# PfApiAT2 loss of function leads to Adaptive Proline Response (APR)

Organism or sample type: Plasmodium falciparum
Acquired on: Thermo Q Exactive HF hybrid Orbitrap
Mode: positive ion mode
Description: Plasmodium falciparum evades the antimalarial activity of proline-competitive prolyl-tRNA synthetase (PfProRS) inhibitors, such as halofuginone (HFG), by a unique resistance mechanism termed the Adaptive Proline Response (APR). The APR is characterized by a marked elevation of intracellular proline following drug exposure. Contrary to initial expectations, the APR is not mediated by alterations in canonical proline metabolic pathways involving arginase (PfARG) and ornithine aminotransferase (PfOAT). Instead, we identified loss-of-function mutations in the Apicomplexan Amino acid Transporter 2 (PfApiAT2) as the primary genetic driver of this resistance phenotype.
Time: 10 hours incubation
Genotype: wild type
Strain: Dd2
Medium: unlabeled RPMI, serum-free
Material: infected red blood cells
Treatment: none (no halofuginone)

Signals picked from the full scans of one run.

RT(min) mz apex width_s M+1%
6.67 87.175 1.9e6 4 -
6.67 87.286 8.5e5 2 -
6.67 87.173 7.2e5 3 -
6.67 84.618 5.4e5 1 -
6.68 730.573 1.4e6 3 47
6.69 84.731 6.9e5 1 -
6.69 752.521 3.4e5 3 48
6.69 84.284 1.6e6 2 -
6.70 770.567 1.2e6 5 51
6.70 764.596 1.0e6 5 -
6.70 716.557 6.0e5 3 31
6.70 86.065 5.1e5 3 -
6.72 84.618 2.1e6 4 -
6.72 84.731 1.3e6 2 -
6.72 190.144 7.1e5 5 -
6.72 190.395 3.3e5 4 -
6.73 414.357 4.4e5 5 -
6.73 84.283 1.3e6 2 -
6.73 424.341 4.0e5 5 -
6.73 761.494 3.1e5 4 -
6.73 168.906 2.9e5 3 -
6.75 82.951 8.8e5 3 -
6.75 84.060 6.1e5 3 -
6.75 83.062 3.4e5 2 -
6.75 81.505 1.2e6 2 -
6.75 81.392 6.9e5 2 -
6.76 81.729 9.5e5 1 -
6.76 81.617 3.0e6 2 -
6.76 74.096 2.8e6 2 -
6.76 81.393 1.6e6 4 -
6.77 184.073 2.3e6 11 -
6.77 737.577 1.7e6 3 18
6.77 754.534 1.7e6 4 49
6.77 81.729 1.5e6 2 -
6.77 81.504 5.2e5 2 -
6.77 81.170 5.0e5 3 -
6.77 742.536 1.1e6 3 54
6.77 81.728 5.3e5 2 -
6.78 81.840 3.1e5 3 -
6.79 81.616 1.6e6 3 -
